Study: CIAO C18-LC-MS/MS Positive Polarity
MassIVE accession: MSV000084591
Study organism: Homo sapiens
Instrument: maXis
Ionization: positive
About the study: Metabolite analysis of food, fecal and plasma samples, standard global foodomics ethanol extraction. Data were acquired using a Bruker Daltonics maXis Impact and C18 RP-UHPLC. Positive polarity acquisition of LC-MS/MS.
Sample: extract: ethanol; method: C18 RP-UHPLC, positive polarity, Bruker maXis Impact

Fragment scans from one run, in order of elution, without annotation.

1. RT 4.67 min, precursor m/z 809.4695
ion at 133.0851, 100; ion at 177.1111, 39; ion at 89.0594, 32; ion at 806.4373, 19; ion at 806.9403, 12; ion at 175.0943, 12; ion at 137.0566, 11; ion at 481.2574, 11; ion at 178.1125, 11; ion at 525.2819, 10; ion at 329.1548, 10; ion at 283.1779, 9; ion at 255.1203, 9; ion at 221.1376, 9; ion at 807.4375, 8; ion at 419.2239, 8; ion at 569.3205, 8; ion at 87.0426, 8; ion at 349.1824, 7; ion at 131.0693, 7; ion at 331.1719, 7; ion at 209.0722, 7; ion at 123.0402, 6; ion at 239.0932, 6; ion at 99.0433, 6; ion at 393.1995, 6; ion at 613.3508, 6; ion at 375.1965, 6; ion at 287.1436, 5; ion at 199.0936, 5; ion at 415.2424, 5; ion at 313.1632, 5; ion at 419.1810, 5; ion at 125.0595, 5; ion at 225.1080, 5; ion at 327.2005, 5

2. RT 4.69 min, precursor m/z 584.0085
ion at 133.0850, 100; ion at 89.0595, 60; ion at 525.2866, 37; ion at 177.1110, 33; ion at 481.2585, 32; ion at 393.2085, 32; ion at 569.3112, 24; ion at 437.2311, 22; ion at 267.1194, 18; ion at 111.0425, 16; ion at 113.0575, 14; ion at 181.0843, 14; ion at 134.0897, 14; ion at 137.0585, 13; ion at 209.0750, 13; ion at 526.2874, 13; ion at 349.1813, 13; ion at 87.0429, 13; ion at 155.0704, 12; ion at 295.1124, 12; ion at 131.0687, 11; ion at 567.2992, 10; ion at 438.2388, 10; ion at 261.1248, 10; ion at 305.1549, 10; ion at 341.1559, 10; ion at 169.0852, 9; ion at 179.1030, 9; ion at 287.1466, 9; ion at 327.2291, 9; ion at 197.0768, 9; ion at 311.1425, 9; ion at 243.1220, 8; ion at 309.1287, 8; ion at 99.0447, 7; ion at 325.1592, 7

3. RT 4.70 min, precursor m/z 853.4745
ion at 853.4703, 100; ion at 133.0842, 36; ion at 89.0586, 20; ion at 850.9656, 10; ion at 177.1107, 8; ion at 850.4656, 6; ion at 613.3397, 5; ion at 851.4492, 5; ion at 137.0564, 5; ion at 199.0950, 4; ion at 525.2941, 4; ion at 87.0431, 4; ion at 131.0684, 4; ion at 139.0741, 4; ion at 657.3654, 3; ion at 175.0951, 3; ion at 851.9633, 3; ion at 239.1485, 3; ion at 459.2398, 3; ion at 477.2642, 3; ion at 123.0406, 3; ion at 134.0878, 3; ion at 178.1138, 3; ion at 217.1068, 3; ion at 437.2306, 3; ion at 157.0868, 3; ion at 209.0736, 3; ion at 311.1447, 3; ion at 375.2047, 2; ion at 132.0792, 2; ion at 339.1867, 2; ion at 507.2796, 2; ion at 113.0594, 2; ion at 371.2200, 2; ion at 155.0697, 2; ion at 349.1834, 2

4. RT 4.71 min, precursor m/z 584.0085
ion at 133.0843, 100; ion at 89.0586, 72; ion at 177.1115, 32; ion at 87.0428, 20; ion at 393.2061, 18; ion at 525.2858, 16; ion at 481.2629, 15; ion at 437.2324, 14; ion at 209.0780, 14; ion at 137.0573, 13; ion at 569.3149, 12; ion at 181.0814, 12; ion at 111.0441, 12; ion at 123.0402, 9; ion at 99.0433, 9; ion at 97.0637, 9; ion at 155.0677, 9; ion at 131.0686, 8; ion at 199.0929, 8; ion at 223.0915, 8; ion at 251.0787, 6; ion at 295.1121, 6; ion at 193.0817, 6; ion at 349.1803, 6; ion at 287.1446, 6; ion at 144.0748, 6; ion at 327.2022, 6; ion at 195.1222, 6; ion at 267.1187, 6; ion at 309.1309, 5; ion at 305.1596, 5; ion at 91.0472, 5; ion at 281.1309, 5; ion at 73.0274, 5; ion at 295.1545, 5; ion at 381.1955, 5

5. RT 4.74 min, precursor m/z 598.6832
ion at 133.0843, 100; ion at 89.0583, 90; ion at 137.0581, 31; ion at 177.1111, 27; ion at 437.2338, 25; ion at 525.2902, 24; ion at 209.0772, 23; ion at 481.2608, 20; ion at 111.0430, 19; ion at 87.0416, 18; ion at 569.3156, 16; ion at 267.1179, 16; ion at 123.0404, 14; ion at 97.0633, 13; ion at 281.1376, 13; ion at 181.0825, 12; ion at 283.1149, 11; ion at 139.0724, 10; ion at 163.0698, 10; ion at 311.1439, 10; ion at 295.1496, 10; ion at 113.0573, 10; ion at 393.2086, 9; ion at 295.1136, 9; ion at 221.1379, 9; ion at 313.1596, 8; ion at 341.1549, 8; ion at 155.0696, 8; ion at 197.0767, 8; ion at 309.1339, 8; ion at 283.1756, 7; ion at 325.1612, 7; ion at 134.0888, 7; ion at 99.0415, 7; ion at 287.1422, 7; ion at 91.0477, 7

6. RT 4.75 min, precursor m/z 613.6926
ion at 133.0846, 100; ion at 89.0590, 93; ion at 525.2869, 43; ion at 177.1108, 36; ion at 481.2606, 24; ion at 209.0749, 22; ion at 569.3074, 20; ion at 437.2332, 18; ion at 311.1424, 17; ion at 123.0391, 17; ion at 137.0567, 17; ion at 349.1778, 17; ion at 155.0683, 15; ion at 235.1265, 14; ion at 223.0947, 14; ion at 87.0431, 13; ion at 261.1274, 13; ion at 367.1734, 12; ion at 295.1118, 12; ion at 111.0409, 12; ion at 357.1610, 12; ion at 295.1538, 12; ion at 393.2025, 11; ion at 323.1406, 11; ion at 113.0616, 11; ion at 482.2667, 11; ion at 144.0761, 11; ion at 313.1609, 11; ion at 279.1180, 10; ion at 325.1660, 10; ion at 175.0935, 10; ion at 183.0604, 10; ion at 195.0980, 10; ion at 90.0626, 9; ion at 255.1170, 9; ion at 570.3154, 9

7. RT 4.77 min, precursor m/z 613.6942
ion at 133.0848, 100; ion at 89.0591, 64; ion at 177.1102, 29; ion at 87.0441, 25; ion at 137.0580, 21; ion at 209.0750, 21; ion at 155.0698, 14; ion at 287.1537, 11; ion at 329.1558, 11; ion at 311.1459, 11; ion at 111.0422, 11; ion at 325.1598, 10; ion at 295.1073, 9; ion at 323.1437, 9; ion at 481.2553, 9; ion at 437.2328, 9; ion at 255.1193, 9; ion at 124.0799, 9; ion at 139.0740, 9; ion at 525.2882, 8; ion at 251.0844, 8; ion at 95.0472, 8; ion at 181.0806, 7; ion at 371.2136, 7; ion at 265.1015, 7; ion at 73.0284, 7; ion at 191.0656, 7; ion at 279.1195, 7; ion at 313.1642, 7; ion at 267.1197, 7; ion at 295.1451, 7; ion at 339.1307, 7; ion at 305.1502, 7; ion at 131.0680, 6; ion at 100.0483, 6; ion at 269.1337, 6

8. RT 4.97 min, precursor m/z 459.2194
ion at 443.1724, 100; ion at 197.0791, 27; ion at 255.1176, 24; ion at 199.0836, 22; ion at 137.0557, 17; ion at 237.1084, 16; ion at 139.0069, 16; ion at 123.0415, 15; ion at 193.0817, 14; ion at 181.0773, 14; ion at 223.0916, 13; ion at 444.1687, 13; ion at 165.0519, 12; ion at 179.1041, 11; ion at 209.0782, 11; ion at 179.0650, 11; ion at 195.0988, 11; ion at 311.1443, 9; ion at 139.0722, 9; ion at 253.1436, 8; ion at 125.0584, 8; ion at 221.1135, 8; ion at 123.0800, 8; ion at 200.0873, 7; ion at 109.0643, 7; ion at 239.0880, 7; ion at 111.0787, 7; ion at 282.1190, 6; ion at 253.0989, 6; ion at 113.0580, 6; ion at 136.0445, 6; ion at 184.0600, 6; ion at 211.0969, 6; ion at 241.0635, 6; ion at 329.1570, 6; ion at 227.0799, 6

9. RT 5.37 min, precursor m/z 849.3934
ion at 327.2305, 100; ion at 328.2356, 24; ion at 309.2218, 15; ion at 329.2411, 4; ion at 345.2473, 4; ion at 291.2071, 4; ion at 145.1004, 3; ion at 197.0755, 3; ion at 267.1202, 3; ion at 147.1151, 3; ion at 310.2250, 3; ion at 123.0393, 2; ion at 123.0780, 2; ion at 419.1909, 2; ion at 443.2282, 2; ion at 281.1337, 2; ion at 137.0563, 2; ion at 459.2161, 2; ion at 209.0748, 2; ion at 427.2003, 2; ion at 399.1931, 2; ion at 223.0917, 2; ion at 153.0880, 2; ion at 245.1492, 2; ion at 159.1138, 2; ion at 269.1327, 2; ion at 121.1028, 2; ion at 115.0725, 2; ion at 255.1161, 2; ion at 151.0722, 2; ion at 327.1336, 1; ion at 271.1124, 1; ion at 205.1568, 1; ion at 213.1650, 1; ion at 369.1898, 1; ion at 231.1371, 1

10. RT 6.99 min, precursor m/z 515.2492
ion at 459.2498, 100; ion at 104.1065, 36; ion at 313.2744, 22; ion at 146.9810, 15; ion at 460.2553, 13; ion at 123.0409, 8; ion at 181.0833, 7; ion at 478.3318, 6; ion at 209.0764, 4; ion at 183.0625, 4; ion at 237.1117, 4; ion at 255.1185, 4; ion at 86.0972, 4; ion at 111.0805, 4; ion at 267.1206, 4; ion at 123.0787, 3; ion at 137.0569, 3; ion at 314.2742, 3; ion at 179.1047, 3; ion at 415.2206, 3; ion at 97.0623, 3; ion at 486.2746, 3; ion at 195.1000, 2; ion at 329.1561, 2; ion at 449.1934, 2; ion at 139.0726, 2; ion at 184.0716, 2; ion at 325.1608, 2; ion at 139.0061, 2; ion at 197.0777, 2; ion at 179.0656, 2; ion at 193.0841, 2; ion at 239.0910, 2; ion at 316.9531, 2; ion at 353.1976, 2; ion at 513.2733, 2

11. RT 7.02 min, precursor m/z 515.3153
ion at 459.2503, 100; ion at 104.1063, 36; ion at 146.9815, 26; ion at 313.2746, 23; ion at 460.2561, 18; ion at 123.0400, 7; ion at 86.0963, 6; ion at 237.1075, 6; ion at 181.0812, 6; ion at 478.3313, 5; ion at 123.0804, 5; ion at 184.0733, 5; ion at 162.9455, 5; ion at 197.0785, 4; ion at 137.0570, 4; ion at 255.1171, 4; ion at 314.2754, 4; ion at 267.1202, 4; ion at 137.0950, 4; ion at 253.1398, 4; ion at 209.0787, 4; ion at 183.0629, 4; ion at 111.0822, 3; ion at 513.2671, 3; ion at 415.2242, 3; ion at 109.1004, 3; ion at 485.7853, 3; ion at 211.0948, 3; ion at 478.2603, 3; ion at 253.1051, 3; ion at 251.1283, 3; ion at 431.2022, 3; ion at 269.1349, 2; ion at 97.0631, 2; ion at 251.0858, 2; ion at 461.2469, 2

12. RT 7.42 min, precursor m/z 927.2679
ion at 927.2706, 100; ion at 197.0768, 11; ion at 137.0563, 7; ion at 195.0972, 7; ion at 237.1107, 6; ion at 193.0826, 6; ion at 123.0810, 6; ion at 211.0926, 6; ion at 269.1351, 6; ion at 123.0408, 6; ion at 181.0838, 5; ion at 311.1502, 5; ion at 251.1255, 5; ion at 253.1023, 5; ion at 223.0925, 4; ion at 293.1370, 4; ion at 477.2440, 4; ion at 325.1654, 4; ion at 341.1610, 4; ion at 473.2408, 4; ion at 99.0444, 4; ion at 277.1438, 4; ion at 249.1121, 4; ion at 535.2808, 4; ion at 283.1173, 4; ion at 481.2390, 4; ion at 533.2589, 4; ion at 239.0935, 4; ion at 924.5165, 4; ion at 515.2495, 4; ion at 403.1964, 4; ion at 925.5563, 4; ion at 399.2041, 4; ion at 253.1405, 3; ion at 367.1748, 3; ion at 151.0759, 3

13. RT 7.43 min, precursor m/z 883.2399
ion at 883.2402, 100; ion at 123.0402, 14; ion at 197.0776, 11; ion at 97.0649, 8; ion at 237.1098, 7; ion at 251.1260, 7; ion at 209.0756, 7; ion at 123.0804, 6; ion at 211.0945, 6; ion at 253.1068, 5; ion at 157.0846, 5; ion at 251.1630, 5; ion at 101.0601, 5; ion at 195.0962, 5; ion at 164.0797, 4; ion at 267.1201, 4; ion at 283.1157, 4; ion at 311.1497, 4; ion at 137.0570, 4; ion at 459.2226, 4; ion at 139.0744, 4; ion at 455.2316, 4; ion at 881.4587, 4; ion at 269.1347, 4; ion at 115.0747, 4; ion at 221.1120, 4; ion at 323.1432, 4; ion at 401.1814, 4; ion at 451.2659, 4; ion at 444.2275, 4; ion at 443.2303, 3; ion at 213.0412, 3; ion at 551.2579, 3; ion at 501.2810, 3; ion at 83.0485, 3; ion at 265.1096, 3

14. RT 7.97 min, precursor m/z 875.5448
ion at 875.5371, 100; ion at 309.2808, 50; ion at 133.0855, 15; ion at 255.1214, 13; ion at 310.2853, 11; ion at 123.0418, 9; ion at 137.0578, 9; ion at 177.1140, 9; ion at 89.0595, 8; ion at 569.3232, 7; ion at 184.0748, 7; ion at 223.0938, 6; ion at 209.0798, 6; ion at 873.4520, 6; ion at 179.1044, 6; ion at 197.0801, 6; ion at 311.1464, 5; ion at 872.5295, 5; ion at 153.0552, 5; ion at 181.0823, 5; ion at 165.0531, 5; ion at 237.1087, 5; ion at 443.2243, 4; ion at 471.2257, 4; ion at 139.0744, 4; ion at 327.1441, 4; ion at 873.0377, 4; ion at 499.2579, 4; ion at 473.2449, 4; ion at 253.1432, 4; ion at 283.1188, 4; ion at 497.2408, 4; ion at 293.1351, 4; ion at 267.1229, 4; ion at 515.2505, 4; ion at 323.1483, 4

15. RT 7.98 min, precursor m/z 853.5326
ion at 853.5225, 100; ion at 309.2820, 46; ion at 133.0880, 16; ion at 137.0579, 10; ion at 310.2821, 9; ion at 123.0404, 9; ion at 181.0833, 7; ion at 283.2661, 7; ion at 89.0599, 7; ion at 255.1203, 7; ion at 295.1562, 6; ion at 184.0762, 6; ion at 177.1145, 5; ion at 237.1109, 5; ion at 415.1952, 5; ion at 251.1265, 4; ion at 267.1231, 4; ion at 197.0797, 4; ion at 459.2318, 4; ion at 403.2014, 4; ion at 253.1068, 4; ion at 477.2257, 4; ion at 850.5172, 4; ion at 423.2098, 3; ion at 525.3035, 3; ion at 223.0944, 3; ion at 329.1590, 3; ion at 209.0762, 3; ion at 283.1139, 3; ion at 397.1866, 3; ion at 97.0641, 3; ion at 305.1498, 3; ion at 99.0445, 3; ion at 851.0242, 3; ion at 471.2303, 3; ion at 419.2343, 3

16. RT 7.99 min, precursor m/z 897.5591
ion at 897.5489, 100; ion at 309.2811, 42; ion at 133.0858, 15; ion at 310.2847, 13; ion at 89.0594, 7; ion at 177.1138, 6; ion at 123.0412, 5; ion at 895.0393, 5; ion at 137.0584, 4; ion at 894.5519, 3; ion at 895.5433, 3; ion at 97.0655, 3; ion at 255.1182, 3; ion at 501.2719, 3; ion at 195.1021, 3; ion at 375.2024, 3; ion at 197.0815, 3; ion at 223.0973, 3; ion at 111.0439, 2; ion at 179.1059, 2; ion at 569.3203, 2; ion at 184.0744, 2; ion at 237.1086, 2; ion at 441.2126, 2; ion at 895.4971, 2; ion at 155.0717, 2; ion at 251.1277, 2; ion at 459.2314, 2; ion at 193.0814, 2; ion at 505.2289, 2; ion at 181.0834, 2; ion at 87.0431, 2; ion at 123.0798, 2; ion at 367.1723, 2; ion at 443.2297, 2; ion at 293.1715, 2

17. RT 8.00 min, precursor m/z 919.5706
ion at 919.5649, 100; ion at 309.2816, 45; ion at 133.0855, 15; ion at 310.2841, 8; ion at 137.0589, 7; ion at 177.1133, 7; ion at 89.0602, 6; ion at 113.0586, 5; ion at 209.0815, 5; ion at 917.0635, 4; ion at 181.0856, 4; ion at 197.0773, 4; ion at 916.5448, 4; ion at 918.0671, 3; ion at 195.1029, 3; ion at 525.2955, 3; ion at 489.2316, 3; ion at 237.1104, 3; ion at 419.2294, 3; ion at 349.1903, 3; ion at 461.2394, 3; ion at 917.5504, 3; ion at 917.4657, 3; ion at 123.0793, 3; ion at 255.1235, 3; ion at 251.0906, 3; ion at 271.1171, 3; ion at 483.2595, 3; ion at 211.0946, 2; ion at 471.2244, 2; ion at 481.2683, 2; ion at 269.1365, 2; ion at 499.2513, 2; ion at 123.0411, 2; ion at 443.2329, 2; ion at 223.0931, 2

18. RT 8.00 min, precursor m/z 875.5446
ion at 875.5351, 100; ion at 309.2809, 48; ion at 133.0857, 14; ion at 310.2837, 11; ion at 123.0412, 6; ion at 89.0595, 6; ion at 177.1126, 5; ion at 137.0587, 5; ion at 873.0264, 4; ion at 197.0789, 4; ion at 872.5298, 4; ion at 209.0816, 3; ion at 237.1109, 3; ion at 179.0685, 3; ion at 269.1362, 3; ion at 139.0737, 3; ion at 525.2925, 3; ion at 123.0812, 3; ion at 441.2099, 3; ion at 415.1981, 3; ion at 873.5170, 2; ion at 195.0993, 2; ion at 163.0728, 2; ion at 181.0805, 2; ion at 271.1181, 2; ion at 425.2161, 2; ion at 341.1611, 2; ion at 255.1228, 2; ion at 455.2327, 2; ion at 515.2434, 2; ion at 327.1414, 2; ion at 111.0799, 2; ion at 419.2289, 2; ion at 184.0724, 2; ion at 113.0583, 2; ion at 131.0710, 2

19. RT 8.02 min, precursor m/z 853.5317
ion at 853.5239, 100; ion at 309.2815, 64; ion at 310.2860, 13; ion at 133.0862, 13; ion at 89.0595, 7; ion at 177.1128, 7; ion at 123.0411, 7; ion at 850.5168, 6; ion at 851.0134, 5; ion at 137.0577, 5; ion at 197.0792, 4; ion at 113.0585, 4; ion at 209.0802, 3; ion at 123.0813, 3; ion at 223.0935, 3; ion at 311.2872, 3; ion at 157.0868, 3; ion at 255.1220, 3; ion at 253.1434, 3; ion at 184.0721, 3; ion at 195.0984, 3; ion at 139.0744, 3; ion at 131.0711, 3; ion at 331.1764, 3; ion at 181.0839, 3; ion at 851.5145, 3; ion at 175.0980, 3; ion at 155.0692, 3; ion at 419.2350, 2; ion at 329.1591, 2; ion at 375.2090, 2; ion at 305.1559, 2; ion at 193.0806, 2; ion at 481.2572, 2; ion at 283.2652, 2; ion at 267.1264, 2

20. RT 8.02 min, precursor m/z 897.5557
ion at 897.5504, 100; ion at 309.2811, 44; ion at 133.0868, 15; ion at 310.2830, 13; ion at 89.0600, 7; ion at 177.1118, 6; ion at 895.0468, 5; ion at 894.5372, 3; ion at 481.2678, 3; ion at 123.0821, 3; ion at 896.0473, 3; ion at 895.5464, 3; ion at 525.2946, 3; ion at 221.1394, 3; ion at 123.0409, 3; ion at 209.0788, 2; ion at 853.5366, 2; ion at 179.1027, 2; ion at 195.1014, 2; ion at 253.1426, 2; ion at 181.0846, 2; ion at 393.2138, 2; ion at 461.2371, 2; ion at 353.3088, 2; ion at 121.1040, 2; ion at 137.0584, 2; ion at 169.0861, 2; ion at 197.0782, 2; ion at 463.2593, 2; ion at 211.0962, 2; ion at 237.1139, 2; ion at 255.1239, 2; ion at 832.0213, 2; ion at 271.1124, 2; ion at 379.1782, 2; ion at 265.2541, 2

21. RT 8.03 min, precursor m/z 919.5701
ion at 919.5643, 100; ion at 309.2809, 52; ion at 133.0864, 16; ion at 310.2839, 10; ion at 917.0590, 6; ion at 89.0607, 5; ion at 916.5605, 5; ion at 177.1133, 5; ion at 197.0780, 4; ion at 123.0424, 4; ion at 853.5217, 3; ion at 137.0583, 3; ion at 917.5627, 3; ion at 195.1013, 3; ion at 525.2980, 3; ion at 331.1790, 2; ion at 184.0739, 2; ion at 97.0657, 2; ion at 221.1406, 2; ion at 243.1233, 2; ion at 87.0436, 2; ion at 123.0799, 2; ion at 917.4572, 2; ion at 157.0871, 2; ion at 613.3411, 2; ion at 181.0833, 2; ion at 113.0584, 2; ion at 854.0259, 2; ion at 271.1175, 2; ion at 918.0482, 2; ion at 175.1005, 2; ion at 237.1095, 2; ion at 209.0779, 2; ion at 139.0760, 2; ion at 341.1588, 2; ion at 211.0973, 2

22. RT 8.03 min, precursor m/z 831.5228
ion at 831.5114, 100; ion at 309.2803, 55; ion at 184.0737, 20; ion at 133.0858, 17; ion at 310.2855, 13; ion at 89.0597, 10; ion at 177.1135, 7; ion at 123.0418, 6; ion at 828.5037, 5; ion at 829.0042, 5; ion at 829.4953, 5; ion at 137.0591, 5; ion at 197.0811, 5; ion at 211.0951, 4; ion at 155.0710, 3; ion at 649.5241, 3; ion at 237.1088, 3; ion at 311.1476, 3; ion at 419.2310, 3; ion at 481.2690, 3; ion at 97.0647, 3; ion at 209.0797, 3; ion at 181.0863, 3; ion at 393.2156, 3; ion at 525.2824, 3; ion at 267.1212, 2; ion at 311.2876, 2; ion at 399.1985, 2; ion at 99.0439, 2; ion at 195.0993, 2; ion at 415.1915, 2; ion at 131.0733, 2; ion at 443.2283, 2; ion at 829.4184, 2; ion at 455.2362, 2; ion at 569.3284, 2

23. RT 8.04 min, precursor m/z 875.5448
ion at 875.5390, 100; ion at 309.2816, 60; ion at 133.0856, 11; ion at 310.2850, 11; ion at 177.1130, 9; ion at 89.0594, 7; ion at 873.5253, 4; ion at 123.0802, 4; ion at 123.0418, 4; ion at 873.0389, 4; ion at 137.0580, 3; ion at 195.1002, 3; ion at 155.0700, 3; ion at 872.5239, 3; ion at 197.0797, 3; ion at 209.0800, 2; ion at 225.1113, 2; ion at 437.2418, 2; ion at 459.2252, 2; ion at 311.2896, 2; ion at 335.3053, 2; ion at 393.2084, 2; ion at 874.0304, 2; ion at 873.4526, 2; ion at 810.0002, 2; ion at 131.0712, 2; ion at 113.0602, 2; ion at 237.1093, 2; ion at 255.1185, 2; ion at 269.1360, 2; ion at 243.1248, 2; ion at 253.1031, 2; ion at 184.0727, 2; ion at 251.1268, 2; ion at 287.1544, 2; ion at 331.1792, 2

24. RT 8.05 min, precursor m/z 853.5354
ion at 853.5234, 100; ion at 309.2812, 56; ion at 133.0864, 17; ion at 310.2849, 13; ion at 89.0595, 8; ion at 177.1126, 7; ion at 850.5138, 6; ion at 851.0152, 5; ion at 851.5225, 5; ion at 123.0430, 3; ion at 123.0808, 2; ion at 255.1207, 2; ion at 137.0572, 2; ion at 525.2889, 2; ion at 375.2005, 2; ion at 155.0724, 2; ion at 419.2310, 2; ion at 353.3046, 2; ion at 175.0949, 2; ion at 283.1746, 2; ion at 97.0648, 2; ion at 569.3162, 2; ion at 267.1216, 2; ion at 181.0859, 2; ion at 209.0795, 2; ion at 269.1425, 2; ion at 271.1192, 2; ion at 251.1243, 2; ion at 311.1497, 2; ion at 481.2715, 2; ion at 265.2544, 2; ion at 287.1523, 1; ion at 199.0983, 1; ion at 331.1722, 1; ion at 525.3819, 1; ion at 211.0937, 1

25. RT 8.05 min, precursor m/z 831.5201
ion at 831.5095, 100; ion at 309.2807, 55; ion at 133.0861, 17; ion at 310.2852, 16; ion at 184.0745, 15; ion at 89.0595, 9; ion at 177.1124, 8; ion at 829.0137, 6; ion at 123.0406, 4; ion at 828.4886, 4; ion at 137.0582, 4; ion at 197.0799, 4; ion at 311.2894, 3; ion at 181.0841, 2; ion at 829.5038, 2; ion at 331.1761, 2; ion at 195.1013, 2; ion at 403.1926, 2; ion at 87.0444, 2; ion at 525.2971, 2; ion at 325.1704, 2; ion at 209.0810, 2; ion at 255.1245, 2; ion at 123.0817, 2; ion at 235.1353, 2; ion at 125.0619, 2; ion at 399.2021, 2; ion at 146.9816, 2; ion at 287.1476, 2; ion at 237.1108, 2; ion at 111.0443, 2; ion at 175.0971, 2; ion at 327.1996, 2; ion at 179.0696, 2; ion at 649.5289, 2; ion at 375.2071, 2

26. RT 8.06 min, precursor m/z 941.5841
ion at 941.5786, 100; ion at 309.2817, 52; ion at 939.2111, 18; ion at 133.0863, 13; ion at 310.2861, 10; ion at 177.1131, 7; ion at 89.0589, 6; ion at 939.0636, 4; ion at 175.0976, 4; ion at 197.0773, 4; ion at 938.5624, 3; ion at 875.5397, 3; ion at 193.0834, 3; ion at 123.0402, 3; ion at 939.5719, 3; ion at 209.0819, 3; ion at 569.3207, 3; ion at 181.0867, 3; ion at 525.2958, 2; ion at 113.0608, 2; ion at 184.0741, 2; ion at 898.0547, 2; ion at 463.2650, 2; ion at 507.2892, 2; ion at 920.0726, 2; ion at 155.0710, 2; ion at 393.2182, 2; ion at 97.0647, 2; ion at 131.0679, 2; ion at 940.0688, 2; ion at 493.2727, 2; ion at 221.1180, 2; ion at 99.0434, 2; ion at 237.1131, 2; ion at 327.2054, 2; ion at 283.1744, 2

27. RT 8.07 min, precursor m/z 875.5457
ion at 875.5373, 100; ion at 309.2805, 67; ion at 310.2848, 15; ion at 133.0861, 14; ion at 89.0595, 7; ion at 177.1134, 6; ion at 873.0255, 5; ion at 872.5298, 4; ion at 873.5284, 3; ion at 137.0574, 3; ion at 123.0406, 3; ion at 195.0998, 3; ion at 181.0847, 2; ion at 481.2673, 2; ion at 211.0980, 2; ion at 437.2406, 2; ion at 223.0965, 2; ion at 209.0804, 2; ion at 123.0815, 2; ion at 134.0913, 2; ion at 237.1143, 2; ion at 239.1497, 2; ion at 329.1598, 2; ion at 175.0991, 2; ion at 441.2108, 1; ion at 131.0701, 1; ion at 311.2896, 1; ion at 443.2283, 1; ion at 873.4735, 1; ion at 184.0744, 1; ion at 197.0783, 1; ion at 179.0665, 1; ion at 137.0944, 1; ion at 507.2879, 1; ion at 463.2526, 1; ion at 287.1506, 1

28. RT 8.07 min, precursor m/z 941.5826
ion at 941.5777, 100; ion at 309.2821, 53; ion at 133.0858, 17; ion at 939.2108, 15; ion at 310.2842, 15; ion at 177.1127, 7; ion at 89.0606, 7; ion at 939.0729, 5; ion at 938.5724, 5; ion at 137.0585, 4; ion at 123.0419, 3; ion at 311.2894, 3; ion at 939.5699, 3; ion at 195.0997, 3; ion at 569.3173, 3; ion at 898.0511, 3; ion at 940.0665, 3; ion at 875.5338, 2; ion at 897.5493, 2; ion at 253.1059, 2; ion at 209.0807, 2; ion at 211.0974, 2; ion at 295.1535, 2; ion at 97.0653, 2; ion at 197.0798, 2; ion at 854.0206, 2; ion at 919.5659, 2; ion at 181.0845, 2; ion at 221.1362, 2; ion at 155.0719, 2; ion at 489.2307, 2; ion at 223.0941, 2; ion at 853.5299, 2; ion at 939.4910, 2; ion at 95.0843, 2; ion at 419.2354, 2

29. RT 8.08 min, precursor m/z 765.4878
ion at 309.2812, 100; ion at 184.0734, 90; ion at 133.0865, 22; ion at 310.2847, 21; ion at 89.0599, 13; ion at 185.0766, 11; ion at 123.0419, 8; ion at 762.4611, 8; ion at 177.1141, 7; ion at 181.0843, 7; ion at 113.0592, 6; ion at 195.1008, 6; ion at 255.1224, 6; ion at 762.9601, 6; ion at 137.0588, 6; ion at 265.2534, 6; ion at 763.4219, 5; ion at 209.0777, 5; ion at 237.1092, 5; ion at 311.1497, 5; ion at 239.1536, 5; ion at 197.0800, 4; ion at 179.1065, 4; ion at 211.0961, 4; ion at 287.1506, 4; ion at 186.0812, 4; ion at 155.0692, 4; ion at 97.0649, 4; ion at 193.0836, 4; ion at 199.0969, 4; ion at 383.2052, 4; ion at 243.1241, 4; ion at 331.1766, 3; ion at 403.2049, 3; ion at 762.5952, 3; ion at 387.1996, 3

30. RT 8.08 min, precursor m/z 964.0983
ion at 964.0934, 100; ion at 309.2810, 56; ion at 310.2859, 17; ion at 133.0859, 14; ion at 177.1115, 9; ion at 961.5920, 7; ion at 89.0601, 7; ion at 197.0777, 5; ion at 123.0429, 5; ion at 960.5818, 5; ion at 195.1005, 5; ion at 898.0475, 4; ion at 211.0956, 4; ion at 123.0810, 4; ion at 962.5854, 4; ion at 961.0777, 4; ion at 329.1613, 4; ion at 961.5254, 4; ion at 225.1172, 3; ion at 175.0970, 3; ion at 511.2682, 3; ion at 209.0800, 3; ion at 157.0880, 3; ion at 221.1396, 3; ion at 283.1179, 3; ion at 919.5752, 3; ion at 237.1092, 3; ion at 962.0748, 3; ion at 942.5722, 3; ion at 255.1195, 3; ion at 920.0638, 3; ion at 483.2651, 3; ion at 897.5483, 3; ion at 942.0821, 3; ion at 451.2390, 3; ion at 251.1327, 3
